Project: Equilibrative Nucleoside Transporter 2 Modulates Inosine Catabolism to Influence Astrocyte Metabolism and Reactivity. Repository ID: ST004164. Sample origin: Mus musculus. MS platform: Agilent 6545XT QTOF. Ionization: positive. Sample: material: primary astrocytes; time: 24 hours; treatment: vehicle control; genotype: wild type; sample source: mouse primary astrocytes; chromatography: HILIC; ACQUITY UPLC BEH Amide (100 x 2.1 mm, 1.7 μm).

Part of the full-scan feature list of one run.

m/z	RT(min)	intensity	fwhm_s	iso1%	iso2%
695.357	0.81	1.3e4	2	25	-
659.285	0.81	2.1e3	2	-	-
637.303	0.81	2.0e3	2	31	-
675.259	0.81	1.8e3	2	-	-
654.331	0.82	1.9e4	2	24	4
589.325	0.82	6.7e3	2	24	-
371.100	0.82	5.5e3	3	26	18
463.129	0.82	4.4e3	2	29	23
531.272	0.82	4.0e3	3	29	-
223.063	0.82	3.7e3	2	13	-
548.299	0.82	3.1e3	3	27	-
554.174	0.82	3.0e3	3	47	31
543.341	0.82	2.4e3	1	-	-
297.082	0.82	2.4e3	3	25	-
502.314	0.82	1.6e3	2	-	-
434.312	0.83	4.5e4	2	15	-
491.358	0.83	2.6e4	1	-	-
473.264	0.83	1.6e4	2	20	-
398.240	0.83	1.4e4	2	18	-
437.192	0.83	2.3e3	2	-	-
530.309	0.83	2.1e3	2	-	-
393.287	0.84	5.9e5	2	20	1
376.260	0.84	2.8e5	2	14	1
119.086	0.84	6.6e3	3	9	-
135.080	0.84	2.0e3	3	-	-
415.211	0.85	6.7e4	3	16	2
432.237	0.85	1.9e4	3	17	3
368.982	0.85	2.4e3	9	-	-
281.137	0.85	1.8e3	3	-	-
487.961	0.85	1.7e3	9	-	-
370.978	0.86	2.5e3	11	-	-
288.288	0.86	2.1e3	4	19	-
721.925	0.86	2.1e3	9	-	-
723.922	0.86	1.8e3	8	-	-
614.383	0.92	2.9e3	2	56	-
445.286	0.92	2.2e3	2	33	-
680.422	0.92	2.0e3	2	63	-
137.013	0.92	1.7e3	18	-	-
702.435	0.92	1.6e3	2	76	-
636.396	0.93	2.8e3	2	53	-
592.370	0.93	2.7e3	2	51	-
273.166	0.93	2.4e3	2	-	-
548.345	0.93	2.3e3	2	46	-
658.409	0.93	2.2e3	2	64	-
570.357	0.93	2.2e3	2	50	-
489.312	0.93	2.1e3	2	-	-
388.253	0.93	2.1e3	3	-	-
432.278	0.93	1.9e3	2	-	-
533.339	0.93	1.8e3	2	-	-
467.299	0.93	1.7e3	2	38	-
135.016	0.94	5.8e3	18	-	-
215.125	0.94	3.9e3	5	12	-
344.226	0.94	1.6e3	5	-	-
98.975	0.95	6.8e3	5	-	-
124.024	0.95	1.8e3	5	16	-
82.997	0.96	1.8e3	4	-	-
157.083	0.97	8.8e3	3	4	-
224.128	0.99	5.9e3	12	-	-
261.130	1.00	2.2e3	7	-	-
118.086	1.02	3.1e3	15	-	-
239.148	1.11	6.2e3	3	8	-
181.026	1.11	3.7e3	11	-	-
227.175	1.12	8.5e3	4	11	-
195.123	1.12	4.1e3	4	8	-
283.174	1.12	2.7e3	4	-	-
217.104	1.12	2.4e3	3	-	-
133.086	1.12	1.7e3	3	-	-
312.977	1.13	8.1e4	3	8	6
344.018	1.13	1.4e4	3	10	-
314.991	1.13	7.6e3	4	-	-
89.059	1.13	3.0e3	4	-	-
257.971	1.13	2.7e3	4	-	-
187.053	1.13	1.9e3	4	-	-
298.096	1.14	7.3e3	3	10	-
136.062	1.14	2.1e3	3	-	-
157.083	1.24	3.0e4	4	4	-
387.100	1.24	2.1e3	4	15	-
77.038	1.25	1.6e3	5	-	-
162.127	1.25	1.6e3	4	-	-
148.111	1.25	1.5e3	4	-	-
231.026	1.26	1.6e6	6	10	7
199.984	1.26	6.0e5	7	6	5
122.097	1.26	2.9e5	4	5	-
156.139	1.26	1.2e5	4	6	-
174.004	1.26	8.1e4	6	5	5
253.007	1.26	5.2e4	4	6	5
142.962	1.26	4.4e4	6	4	5
116.016	1.26	3.0e4	6	3	3
116.983	1.26	1.4e4	6	4	7
150.128	1.26	8.6e3	4	9	-
121.088	1.26	3.4e3	4	-	-
164.143	1.26	3.3e3	4	17	-
97.065	1.26	2.4e3	7	-	-
180.175	1.26	1.9e3	4	-	-
103.086	1.26	1.7e3	27	-	-
74.096	1.26	1.6e3	5	-	-
136.112	1.26	3.6e4	4	6	-
116.107	1.26	2.8e4	5	5	-
142.122	1.26	2.5e4	4	7	-
84.974	1.26	7.0e3	7	-	-
